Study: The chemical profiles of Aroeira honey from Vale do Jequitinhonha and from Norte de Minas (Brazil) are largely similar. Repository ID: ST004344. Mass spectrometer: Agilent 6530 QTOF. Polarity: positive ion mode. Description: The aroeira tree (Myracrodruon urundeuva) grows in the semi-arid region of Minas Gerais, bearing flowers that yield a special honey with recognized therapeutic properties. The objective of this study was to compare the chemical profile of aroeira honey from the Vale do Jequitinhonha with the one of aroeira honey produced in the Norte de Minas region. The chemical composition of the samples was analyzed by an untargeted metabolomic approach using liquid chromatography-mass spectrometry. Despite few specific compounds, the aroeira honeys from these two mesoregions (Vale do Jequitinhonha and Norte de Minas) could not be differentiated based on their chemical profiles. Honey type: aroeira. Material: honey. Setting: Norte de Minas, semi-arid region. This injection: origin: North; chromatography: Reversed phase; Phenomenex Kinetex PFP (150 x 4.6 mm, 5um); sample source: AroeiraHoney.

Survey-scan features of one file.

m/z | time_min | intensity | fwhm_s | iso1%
116.930 | 10.59 | 1.1e3 | 11 | -
213.110 | 10.59 | 1.1e3 | 7 | -
114.953 | 10.59 | 1.0e3 | 5 | -
359.163 | 10.60 | 1.3e3 | 5 | -
179.142 | 10.61 | 3.1e3 | 17 | -
477.202 | 10.61 | 2.8e3 | 6 | 29
222.147 | 10.61 | 1.6e3 | 6 | -
165.055 | 10.62 | 2.1e3 | 8 | -
111.044 | 10.62 | 2.0e3 | 9 | -
281.093 | 10.62 | 2.1e3 | 5 | -
263.125 | 10.62 | 1.9e3 | 7 | -
369.147 | 10.62 | 1.6e3 | 5 | -
261.120 | 10.62 | 1.4e3 | 3 | -
307.112 | 10.62 | 1.3e3 | 12 | -
137.963 | 10.62 | 1.2e3 | 16 | -
215.126 | 10.62 | 1.2e3 | 10 | -
105.035 | 10.62 | 1.0e3 | 8 | -
339.134 | 10.63 | 4.0e3 | 5 | -
335.102 | 10.63 | 2.2e3 | 22 | -
261.126 | 10.63 | 2.1e3 | 18 | -
367.065 | 10.63 | 1.8e3 | 36 | -
165.126 | 10.63 | 1.0e3 | 3 | -
251.124 | 10.64 | 4.6e3 | 4 | 19
173.079 | 10.64 | 3.0e3 | 6 | -
111.080 | 10.64 | 1.3e3 | 7 | -
242.989 | 10.64 | 1.2e3 | 5 | -
150.091 | 10.64 | 1.1e3 | 7 | -
167.107 | 10.64 | 1.1e3 | 4 | -
189.050 | 10.65 | 3.0e3 | 5 | -
167.069 | 10.65 | 2.3e3 | 6 | -
133.100 | 10.65 | 1.8e3 | 11 | -
417.086 | 10.65 | 1.8e3 | 5 | -
213.042 | 10.65 | 1.8e3 | 9 | -
193.122 | 10.65 | 1.1e3 | 5 | -
364.130 | 10.65 | 1.1e3 | 4 | -
293.132 | 10.65 | 1.1e3 | 6 | -
235.043 | 10.66 | 3.3e3 | 3 | -
407.056 | 10.66 | 3.0e3 | 3 | -
186.042 | 10.66 | 2.9e3 | 3 | -
356.104 | 10.66 | 2.7e3 | 3 | -
